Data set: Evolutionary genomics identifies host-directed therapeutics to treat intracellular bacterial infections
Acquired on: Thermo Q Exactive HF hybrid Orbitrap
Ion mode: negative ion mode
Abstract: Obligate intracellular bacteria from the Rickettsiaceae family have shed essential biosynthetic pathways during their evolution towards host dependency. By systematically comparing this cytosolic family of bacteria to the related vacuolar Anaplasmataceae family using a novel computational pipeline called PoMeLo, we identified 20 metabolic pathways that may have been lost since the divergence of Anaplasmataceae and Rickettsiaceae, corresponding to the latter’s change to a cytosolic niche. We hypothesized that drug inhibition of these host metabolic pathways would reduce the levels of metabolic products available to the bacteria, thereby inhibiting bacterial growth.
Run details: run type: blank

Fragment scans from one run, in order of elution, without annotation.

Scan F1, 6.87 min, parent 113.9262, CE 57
m/z 113.9262 (I=100), m/z 97.9314 (I=98), m/z 68.9957 (I=20), m/z 69.9992 (I=15), m/z 78.9601 (I=9)

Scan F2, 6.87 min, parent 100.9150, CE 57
m/z 99.9258 (I=100), m/z 100.9336 (I=17), m/z 100.9259 (I=5), m/z 99.9459 (I=2)

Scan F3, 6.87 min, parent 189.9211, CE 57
m/z 102.9488 (I=100), m/z 116.9285 (I=74), m/z 99.9256 (I=46), m/z 76.1478 (I=34), m/z 66.2332 (I=31)
m/z 62.6717 (I=30)

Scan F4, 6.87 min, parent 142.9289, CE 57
m/z 113.9263 (I=100), m/z 97.9311 (I=32), m/z 62.7216 (I=17), m/z 60.1209 (I=17), m/z 57.5313 (I=14)

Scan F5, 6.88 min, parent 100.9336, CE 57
m/z 100.9334 (I=100), m/z 84.9168 (I=3)

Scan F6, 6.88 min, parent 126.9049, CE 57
m/z 126.9050 (I=100), m/z 52.6429 (I=2), m/z 52.1456 (I=2), m/z 79.3274 (I=2)

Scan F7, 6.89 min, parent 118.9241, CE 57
m/z 118.9242 (I=100), m/z 101.9240 (I=17), m/z 99.9258 (I=12), m/z 101.9306 (I=4), m/z 83.9921 (I=2)
m/z 111.0248 (I=2), m/z 85.0257 (I=2), m/z 89.0469 (I=2)

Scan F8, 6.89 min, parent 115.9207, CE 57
m/z 115.9207 (I=100), m/z 99.9258 (I=73), m/z 55.0062 (I=1)

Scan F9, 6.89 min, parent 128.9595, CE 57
m/z 99.9258 (I=100), m/z 124.3210 (I=44), m/z 65.3893 (I=43), m/z 118.9731 (I=41), m/z 98.4801 (I=40)
m/z 119.6246 (I=38), m/z 66.9239 (I=38), m/z 86.3851 (I=37)

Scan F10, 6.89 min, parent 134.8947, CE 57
m/z 134.8947 (I=100), m/z 99.9258 (I=20)

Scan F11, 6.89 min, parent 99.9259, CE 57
m/z 99.9258 (I=100), m/z 97.9318 (I=1)

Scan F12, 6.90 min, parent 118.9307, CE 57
m/z 101.9238 (I=100), m/z 99.9261 (I=86), m/z 101.9304 (I=21), m/z 107.0253 (I=16), m/z 57.9202 (I=13)

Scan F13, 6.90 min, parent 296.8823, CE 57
m/z 128.9594 (I=100), m/z 148.1441 (I=20), m/z 56.0143 (I=19), m/z 119.0286 (I=18), m/z 96.1314 (I=18)

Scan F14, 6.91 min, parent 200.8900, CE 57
m/z 116.9285 (I=100), m/z 99.9258 (I=84), m/z 83.9882 (I=8), m/z 71.9158 (I=7), m/z 52.9421 (I=6)

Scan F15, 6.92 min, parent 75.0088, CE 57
m/z 75.0088 (I=100), m/z 69.3225 (I=7), m/z 61.3086 (I=6), m/z 68.3350 (I=6)

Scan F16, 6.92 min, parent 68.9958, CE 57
m/z 68.9958 (I=100), m/z 59.0878 (I=9), m/z 62.3857 (I=8), m/z 58.7831 (I=8), m/z 59.4838 (I=7)
m/z 63.0813 (I=7)

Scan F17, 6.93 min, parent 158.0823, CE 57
m/z 158.0817 (I=100), m/z 99.9256 (I=46), m/z 118.5628 (I=29)

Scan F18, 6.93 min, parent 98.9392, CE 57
m/z 98.9392 (I=100), m/z 66.9535 (I=43)

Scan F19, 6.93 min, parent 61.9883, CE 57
m/z 61.9883 (I=100)

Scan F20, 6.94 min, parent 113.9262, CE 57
m/z 113.9262 (I=100), m/z 97.9314 (I=57), m/z 69.9991 (I=12), m/z 68.9959 (I=9)

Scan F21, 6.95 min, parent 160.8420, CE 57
m/z 160.8422 (I=100), m/z 116.9286 (I=60), m/z 99.9261 (I=19), m/z 142.9253 (I=8), m/z 50.0304 (I=4)
m/z 139.1007 (I=3)

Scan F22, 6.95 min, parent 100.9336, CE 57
m/z 99.9259 (I=100), m/z 100.9336 (I=15), m/z 100.9260 (I=6), m/z 99.9462 (I=1)

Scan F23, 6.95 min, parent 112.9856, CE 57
m/z 68.9958 (I=100), m/z 112.9855 (I=3)

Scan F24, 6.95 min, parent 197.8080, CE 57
m/z 162.8392 (I=100), m/z 197.8082 (I=83), m/z 160.8423 (I=38), m/z 177.9030 (I=8), m/z 61.9882 (I=7)
m/z 99.9255 (I=5), m/z 104.9115 (I=4)

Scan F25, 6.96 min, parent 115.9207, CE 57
m/z 115.9207 (I=100), m/z 99.9259 (I=70), m/z 100.5130 (I=1), m/z 57.3190 (I=1)

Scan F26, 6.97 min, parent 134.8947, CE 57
m/z 134.8947 (I=100), m/z 99.9258 (I=21), m/z 73.0166 (I=1), m/z 83.0389 (I=1)

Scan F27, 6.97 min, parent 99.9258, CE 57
m/z 99.9258 (I=100), m/z 97.9312 (I=1)

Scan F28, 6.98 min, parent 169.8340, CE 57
m/z 134.8655 (I=100), m/z 132.8679 (I=33), m/z 169.8345 (I=18), m/z 126.8811 (I=7), m/z 134.8939 (I=5)
m/z 104.9112 (I=2)

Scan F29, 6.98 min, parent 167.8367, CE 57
m/z 132.8679 (I=100), m/z 167.8359 (I=13), m/z 92.6681 (I=2), m/z 69.5639 (I=2), m/z 55.4119 (I=2)

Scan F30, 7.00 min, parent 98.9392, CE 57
m/z 98.9394 (I=100), m/z 78.9658 (I=99), m/z 65.9595 (I=47)
